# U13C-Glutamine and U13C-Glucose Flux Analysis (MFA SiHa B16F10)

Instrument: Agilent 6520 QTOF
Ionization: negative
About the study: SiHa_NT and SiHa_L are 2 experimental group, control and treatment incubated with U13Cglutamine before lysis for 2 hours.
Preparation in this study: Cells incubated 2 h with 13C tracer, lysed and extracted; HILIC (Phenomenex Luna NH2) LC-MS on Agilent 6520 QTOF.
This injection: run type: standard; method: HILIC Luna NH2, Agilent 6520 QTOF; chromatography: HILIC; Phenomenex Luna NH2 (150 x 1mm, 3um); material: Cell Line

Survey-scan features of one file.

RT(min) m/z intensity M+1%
10.13 356.998 1.4e3 -
10.13 291.104 1.3e3 -
10.13 499.294 1.2e3 -
10.14 498.314 1.6e3 -
10.14 384.846 1.3e3 -
10.14 572.250 1.2e3 -
10.16 514.334 1.5e3 -
10.16 365.117 1.2e3 -
10.18 351.096 1.6e3 -
10.18 379.253 1.6e3 -
10.18 339.879 1.1e3 -
10.18 452.934 1.1e3 -
10.19 249.039 1.1e3 -
10.21 409.832 1.4e3 -
10.21 250.078 1.2e3 -
10.23 325.181 1.8e3 -
10.23 487.285 1.7e3 45
10.23 373.054 1.1e3 -
10.26 605.196 1.4e3 -
10.26 338.897 1.3e3 -
10.28 275.885 2.1e3 -
10.28 351.100 1.4e3 -
10.28 332.997 1.2e3 -
10.29 571.246 3.0e3 -
10.29 242.103 1.7e3 -
10.29 258.923 1.3e3 -
10.31 295.160 2.2e3 -
10.31 333.001 1.4e3 -
10.31 634.177 1.4e3 -
10.31 624.210 1.4e3 -
10.31 574.218 1.1e3 -
10.33 855.984 1.2e3 -
10.33 443.095 1.2e3 -
10.33 254.023 1.2e3 -
10.34 454.266 1.2e3 -
10.36 525.299 1.5e3 -
10.36 428.255 1.2e3 -
10.36 408.284 1.1e3 -
10.38 485.260 2.1e3 -
10.38 605.200 1.6e3 -
10.38 588.268 1.3e3 -
10.38 296.892 1.1e3 -
10.39 267.146 1.6e3 -
10.39 258.927 1.6e3 -
10.39 481.308 1.3e3 -
10.41 481.300 1.2e3 -
10.41 480.279 1.1e3 -
10.43 1040.047 1.8e3 -
10.43 534.809 1.7e3 -
10.44 547.229 1.5e3 -
10.44 514.326 1.4e3 -
10.44 389.984 1.4e3 -
10.44 456.837 1.3e3 -
10.46 407.990 1.4e3 -
10.46 335.067 1.3e3 -
10.48 311.168 2.2e3 -
10.48 514.336 1.3e3 -
10.48 458.233 1.1e3 -
10.51 313.901 1.4e3 -
10.51 384.851 1.1e3 -
10.53 482.960 1.7e3 -
10.53 452.931 1.3e3 -
10.54 373.869 2.4e3 -
10.54 346.017 2.0e3 -
10.54 413.053 1.3e3 -
10.54 430.202 1.3e3 -
10.56 355.857 2.0e3 -
10.56 377.272 1.7e3 -
10.56 481.292 1.2e3 -
10.58 314.987 2.1e3 -
10.59 415.827 1.3e3 -
10.59 449.293 1.1e3 -
10.61 958.980 1.6e3 -
10.61 498.314 1.4e3 -
10.61 310.000 1.2e3 -
10.61 573.237 1.1e3 -
10.63 395.880 1.5e3 -
10.63 397.868 1.5e3 -
10.63 254.021 1.5e3 -
10.63 227.896 1.4e3 -
10.64 524.223 1.5e3 -
10.64 434.971 1.3e3 -
10.66 325.021 1.5e3 -
10.68 443.095 1.3e3 -
10.68 283.971 1.2e3 -
10.68 347.011 1.1e3 -
10.69 325.018 1.4e3 -
10.69 291.102 1.3e3 -
10.69 498.299 1.1e3 -
10.71 311.163 1.9e3 -
10.71 408.994 1.2e3 -
10.71 481.297 1.1e3 -
10.71 476.839 1.1e3 -
10.73 335.061 1.3e3 -
10.73 452.934 1.3e3 -
10.73 330.013 1.2e3 -
10.73 554.219 1.1e3 -
10.74 285.048 2.6e3 -
10.74 631.216 1.3e3 -
10.74 483.290 1.3e3 -
